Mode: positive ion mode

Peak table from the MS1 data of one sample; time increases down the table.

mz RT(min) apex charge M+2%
596.505 16.84 1.0e2 - -
663.608 16.85 9.4e1 - -
512.508 16.85 7.5e1 - -
740.620 16.85 5.7e1 - -
589.493 16.86 1.5e2 - -
556.447 16.86 1.4e2 - -
616.481 16.86 1.3e2 - -
609.507 16.86 1.0e2 - -
669.550 16.86 9.7e1 - -
497.390 16.86 7.4e1 - -
502.416 16.86 7.4e1 - -
625.533 16.87 1.4e2 - -
559.478 16.87 1.3e2 - -
540.447 16.87 1.0e2 - -
582.583 16.87 9.7e1 - -
687.580 16.87 9.6e1 - -
723.621 16.87 6.1e1 - -
533.468 16.88 1.5e2 - -
647.568 16.88 1.2e2 - -
653.541 16.88 9.1e1 - -
405.309 16.88 7.2e1 - -
217.103 16.88 6.6e1 - -
458.356 16.88 4.9e1 - -
700.572 16.89 1.5e2 - -
461.371 16.89 1.5e2 - -
574.493 16.89 1.4e2 - -
702.544 16.89 1.3e2 - -
684.580 16.89 1.2e2 - -
466.402 16.89 1.1e2 - -
558.467 16.89 1.1e2 - -
403.295 16.89 8.2e1 - -
705.535 16.89 6.8e1 - -
500.406 16.89 6.7e1 - -
760.583 16.89 6.1e1 - -
755.608 16.89 5.3e1 - -
605.520 16.90 1.5e2 - -
441.365 16.90 1.5e2 - -
518.443 16.90 1.1e2 - -
671.544 16.90 9.6e1 - -
554.450 16.90 9.4e1 - -
415.292 16.90 9.3e1 - -
457.350 16.90 8.9e1 - -
687.594 16.90 8.4e1 - -
448.367 16.90 8.1e1 - -
429.316 16.90 8.1e1 - -
367.301 16.90 6.8e1 - -
489.332 16.90 6.6e1 - -
408.355 16.90 6.5e1 - -
790.595 16.90 6.3e1 - -
472.377 16.90 5.8e1 - -
547.468 16.90 1.5e2 - -
648.612 16.90 1.3e2 - -
576.533 16.90 1.2e2 - -
655.537 16.90 1.2e2 - -
701.564 16.90 8.6e1 - -
380.315 16.90 8.4e1 - -
691.526 16.90 6.3e1 - -
389.281 16.90 4.9e1 - -
336.296 16.90 4.6e1 - -
773.604 16.90 4.1e1 - -
481.432 16.91 1.4e2 - -
516.421 16.91 9.1e1 - -
682.596 16.91 7.9e1 - -
568.572 16.91 7.7e1 - -
417.310 16.91 7.5e1 - -
412.374 16.91 5.1e1 - -
587.477 16.92 1.5e2 - -
584.496 16.92 1.4e2 - -
690.673 16.92 7.2e1 - -
407.324 16.92 7.1e1 - -
409.350 16.92 5.8e1 - -
434.363 16.92 5.2e1 - -
603.519 16.93 1.5e2 - -
512.409 16.93 1.5e2 - -
556.440 16.93 1.4e2 - -
728.617 16.93 9.5e1 - -
714.607 16.93 9.5e1 - -
408.350 16.93 8.0e1 - -
547.382 16.93 5.3e1 - -
753.617 16.93 5.0e1 - -
427.294 16.93 4.2e1 - -
618.559 16.94 1.5e2 - -
850.246 16.94 9.8e1 1 82
478.408 16.94 9.7e1 - -
650.647 16.94 9.4e1 - -
427.386 16.94 6.0e1 - -
385.283 16.94 4.2e1 - -
832.653 16.94 3.7e1 - -
592.563 16.95 1.6e2 - -
535.479 16.95 1.5e2 - -
568.474 16.95 1.5e2 - -
534.477 16.95 1.4e2 - -
508.466 16.95 1.3e2 - -
558.459 16.95 1.1e2 - -
381.314 16.95 9.3e1 - -
667.551 16.95 8.2e1 - -
709.587 16.95 8.1e1 - -
711.604 16.95 8.0e1 - -
725.602 16.95 6.8e1 - -
486.383 16.95 6.1e1 - -
745.585 16.95 5.1e1 - -
864.274 16.95 4.3e1 - -
732.558 16.95 4.0e1 - -
510.471 16.95 1.2e2 - -
642.551 16.95 1.2e2 - -
683.566 16.95 9.2e1 - -
421.341 16.95 7.3e1 - -
426.385 16.95 5.6e1 - -
922.721 16.95 3.7e1 - -
496.463 16.96 1.0e2 - -
422.351 16.96 6.3e1 - -
739.619 16.96 4.8e1 - -
413.379 16.96 4.4e1 - -
355.295 16.96 4.4e1 - -
628.522 16.97 1.4e2 - -
634.611 16.97 1.3e2 - -
544.454 16.97 9.9e1 - -
540.440 16.97 9.8e1 - -
650.528 16.97 6.2e1 - -
431.327 16.97 6.0e1 - -
354.280 16.97 5.6e1 - -
322.288 16.97 4.1e1 - -
576.523 16.98 1.4e2 - -
675.560 16.98 1.2e2 - -
530.437 16.98 1.1e2 - -
550.179 16.98 9.1e1 1 -
394.336 16.98 8.4e1 - -
723.591 16.98 6.9e1 - -
519.136 16.98 5.2e1 - -
291.252 16.98 4.6e1 - -
936.760 16.98 3.7e1 - -
215.127 16.98 3.6e1 - -
602.526 16.99 1.4e2 - -
429.304 16.99 9.0e1 - -
714.582 16.99 7.7e1 - -
716.559 16.99 7.7e1 - -
313.235 16.99 6.7e1 - -
832.241 16.99 5.2e1 - -
718.702 16.99 4.7e1 - -
515.421 17.00 1.5e2 - -
586.474 17.00 1.5e2 - -
646.581 17.00 1.4e2 - -
667.561 17.00 9.8e1 - -
664.661 17.00 8.1e1 - -
788.610 17.00 6.2e1 - -
539.520 17.01 8.7e1 - -
779.551 17.01 5.1e1 - -
472.362 17.01 4.4e1 - -
761.578 17.01 4.7e1 - -
833.237 17.01 4.2e1 - -
713.590 17.02 8.8e1 - -
755.626 17.02 6.0e1 - -
355.287 17.02 5.6e1 - -
510.478 17.03 1.4e2 - -
415.300 17.03 1.1e2 - -
474.381 17.03 7.6e1 - -
369.313 17.03 7.0e1 - -
611.516 17.04 1.3e2 - -
684.574 17.04 1.3e2 - -
703.553 17.04 1.2e2 - -
381.319 17.04 9.6e1 - -
514.420 17.04 9.5e1 - -
710.616 17.04 7.3e1 - -
354.284 17.04 6.0e1 - -
444.342 17.04 5.1e1 - -
655.548 17.05 1.4e2 - -
650.633 17.05 1.2e2 - -
709.577 17.05 9.2e1 - -
436.371 17.05 9.1e1 - -
711.603 17.05 9.0e1 - -
689.542 17.05 8.6e1 - -
526.520 17.05 8.2e1 - -
500.396 17.05 7.7e1 - -
716.693 17.05 5.9e1 - -
645.542 17.06 1.5e2 - -
670.568 17.06 1.5e2 - -
546.477 17.06 1.5e2 - -
627.521 17.06 1.4e2 - -
480.419 17.06 1.4e2 - -
636.624 17.06 1.4e2 - -
466.404 17.06 1.3e2 - -
624.530 17.06 1.1e2 - -
464.403 17.06 1.1e2 - -
525.406 17.06 9.5e1 - -
322.306 17.06 8.7e1 - -
833.643 17.06 6.3e1 - -
413.280 17.06 6.0e1 - -
569.587 17.06 4.4e1 - -
937.749 17.06 4.1e1 - -
544.454 17.06 1.3e2 - -
689.582 17.06 1.2e2 - -
669.552 17.06 1.1e2 - -
726.619 17.06 1.0e2 - -
666.560 17.06 9.1e1 - -
511.400 17.06 8.5e1 - -
690.673 17.06 7.9e1 - -
745.588 17.06 7.9e1 - -
723.599 17.06 7.3e1 - -
226.179 17.06 6.1e1 - -
920.708 17.06 6.0e1 - -
413.362 17.06 5.4e1 - -
499.397 17.07 1.5e2 - -
532.458 17.07 1.5e2 - -
393.313 17.07 1.4e2 - -
506.448 17.07 1.3e2 - -
701.584 17.07 1.2e2 - -
685.569 17.07 1.2e2 - -
516.423 17.07 1.2e2 - -
425.373 17.07 1.1e2 - -
406.322 17.07 8.9e1 - -
431.332 17.07 8.3e1 - -
422.359 17.07 7.2e1 - -
250.176 17.07 6.3e1 - -
377.300 17.07 6.2e1 - -
434.361 17.07 6.0e1 - -
788.597 17.07 5.8e1 - -
504.428 17.08 1.5e2 - -
657.550 17.08 1.4e2 - -
511.481 17.08 1.0e2 - -
744.585 17.08 9.7e1 - -
652.543 17.08 9.5e1 - -
658.616 17.08 7.4e1 - -
426.389 17.08 6.8e1 - -
739.626 17.08 6.4e1 - -
760.571 17.08 5.6e1 - -
412.361 17.08 4.7e1 - -
555.565 17.08 3.7e1 - -
588.528 17.09 1.5e2 - -
312.323 17.09 1.3e2 - -
476.399 17.09 1.2e2 - -
381.315 17.09 1.0e2 - -
497.462 17.09 1.0e2 - -
462.384 17.09 1.0e2 - -
433.345 17.09 1.0e2 - -
834.628 17.09 5.5e1 - -
389.284 17.09 5.1e1 - -
631.539 17.10 1.5e2 - -
437.375 17.10 1.4e2 - -
598.512 17.10 1.4e2 - -
699.581 17.10 1.2e2 - -
514.425 17.10 1.1e2 - -
395.332 17.10 8.2e1 - -
397.339 17.10 7.9e1 - -
474.384 17.10 7.9e1 - -
383.329 17.10 6.4e1 - -
481.331 17.10 6.1e1 - -
934.733 17.10 5.5e1 - -
768.621 17.10 4.7e1 - -
492.426 17.11 1.4e2 - -
657.540 17.11 1.4e2 - -
616.471 17.11 1.3e2 - -
450.384 17.11 1.1e2 - -
429.311 17.11 1.0e2 - -
460.360 17.11 8.2e1 - -
922.724 17.11 5.3e1 - -
466.409 17.11 1.4e2 - -
490.407 17.11 1.3e2 - -
672.534 17.11 1.3e2 - -
671.563 17.11 1.2e2 - -
502.410 17.11 1.1e2 - -
411.353 17.11 9.8e1 - -
701.564 17.11 8.2e1 - -
761.585 17.11 6.3e1 - -
749.545 17.11 6.2e1 - -
412.373 17.11 5.2e1 - -
352.303 17.11 4.9e1 - -
555.452 17.12 1.4e2 - -
423.356 17.12 1.3e2 - -
539.517 17.12 1.2e2 - -
395.328 17.12 9.7e1 - -
380.319 17.12 9.2e1 - -
511.390 17.12 8.3e1 - -
706.708 17.12 6.3e1 - -
702.681 17.12 6.1e1 - -
354.286 17.12 6.0e1 - -
804.609 17.12 4.3e1 - -
633.565 17.13 1.6e2 - -
613.516 17.13 1.4e2 - -
639.525 17.13 1.2e2 - -
641.531 17.13 1.2e2 - -
435.365 17.13 1.1e2 - -
568.573 17.13 9.9e1 - -
746.568 17.13 9.1e1 - -
394.326 17.13 8.4e1 - -
682.581 17.13 8.3e1 - -
512.507 17.13 7.7e1 - -
397.331 17.13 7.1e1 - -
772.593 17.13 4.9e1 - -
540.438 17.14 1.2e2 - -
544.462 17.14 1.1e2 - -
833.640 17.14 4.3e1 - -
684.580 17.15 1.5e2 - -
541.440 17.15 1.5e2 - -
544.454 17.15 1.3e2 - -
425.369 17.15 1.2e2 - -
697.588 17.15 1.1e2 - -
355.287 17.15 5.0e1 - -
427.304 17.15 3.7e1 - -
403.297 17.16 9.5e1 - -
217.102 17.16 7.6e1 - -
608.601 17.17 1.5e2 - -
582.576 17.17 1.4e2 - -
453.396 17.17 1.3e2 - -
673.570 17.17 1.1e2 - -
683.558 17.17 1.1e2 - -
313.231 17.17 7.1e1 - -
705.521 17.17 6.1e1 - -
833.245 17.17 6.0e1 - -
402.288 17.17 5.9e1 - -
427.382 17.17 5.8e1 - -
570.597 17.17 4.4e1 - -
418.320 17.17 4.4e1 - -
494.438 17.17 1.5e2 - -
504.423 17.17 1.3e2 - -
701.586 17.17 1.2e2 - -
102.089 17.17 9.2e1 - -
408.356 17.17 8.2e1 - -
920.725 17.17 8.0e1 - -
448.369 17.17 7.9e1 - -
446.322 17.17 7.0e1 - -
416.307 17.17 4.4e1 - -
785.609 17.17 4.4e1 - -
668.572 17.18 1.1e2 - -
533.352 17.18 7.3e1 - -
322.292 17.18 5.7e1 - -
547.483 17.19 1.5e2 - -
700.579 17.19 1.4e2 - -
478.416 17.19 1.2e2 - -
394.334 17.19 9.1e1 - -
744.580 17.19 8.0e1 - -
725.626 17.19 7.3e1 - -
722.602 17.19 7.3e1 - -
724.615 17.19 6.4e1 - -
741.635 17.19 6.4e1 - -
832.238 17.19 5.8e1 - -
537.502 17.20 1.3e2 - -
655.549 17.20 1.3e2 - -
464.400 17.20 1.1e2 - -
746.566 17.20 9.9e1 - -
512.511 17.20 8.2e1 - -
427.390 17.20 6.7e1 - -
599.502 17.21 1.5e2 - -
540.534 17.21 1.0e2 - -
497.372 17.21 7.0e1 - -
921.728 17.21 6.6e1 - -
453.403 17.22 1.5e2 - -
525.500 17.22 1.1e2 - -
471.362 17.22 1.1e2 - -
669.566 17.22 1.0e2 - -
697.579 17.22 9.4e1 - -
456.424 17.22 5.0e1 - -
771.618 17.22 4.8e1 - -
541.545 17.22 3.8e1 - -
506.443 17.22 1.5e2 - -
631.538 17.22 1.3e2 - -
660.618 17.22 1.2e2 - -
726.631 17.22 9.5e1 - -
681.562 17.22 9.4e1 - -
422.358 17.22 7.2e1 - -
733.563 17.22 6.1e1 - -
406.325 17.22 5.7e1 - -
354.286 17.22 5.1e1 - -
643.540 17.23 1.2e2 - -
450.390 17.23 1.1e2 - -
526.523 17.23 8.8e1 - -
577.387 17.23 6.0e1 - -
732.721 17.23 5.4e1 - -
706.717 17.23 5.0e1 - -
834.640 17.23 4.3e1 - -
357.259 17.24 1.5e2 - -
645.543 17.24 1.5e2 - -
648.618 17.24 1.4e2 - -
429.316 17.24 1.1e2 - -
740.630 17.24 8.7e1 - -
444.347 17.24 5.1e1 - -
368.298 17.24 4.9e1 - -
355.290 17.24 4.3e1 - -
596.506 17.25 1.1e2 - -
663.621 17.25 7.3e1 - -
921.716 17.25 6.2e1 - -
349.285 17.25 5.6e1 - -
999.845 17.25 3.6e1 - -
464.395 17.26 1.1e2 - -
425.375 17.26 9.6e1 - -
696.590 17.26 8.8e1 - -
460.363 17.26 8.2e1 - -
420.329 17.26 8.1e1 - -
418.321 17.26 4.9e1 - -
424.360 17.27 1.4e2 - -
627.530 17.27 1.4e2 - -
657.556 17.27 1.3e2 - -
539.438 17.27 1.2e2 - -
687.574 17.27 9.6e1 - -
747.578 17.27 9.5e1 - -
533.363 17.27 6.8e1 - -
389.280 17.27 3.5e1 - -
608.598 17.28 1.5e2 - -
399.314 17.28 9.2e1 - -
403.303 17.28 8.7e1 - -
511.393 17.28 8.2e1 - -
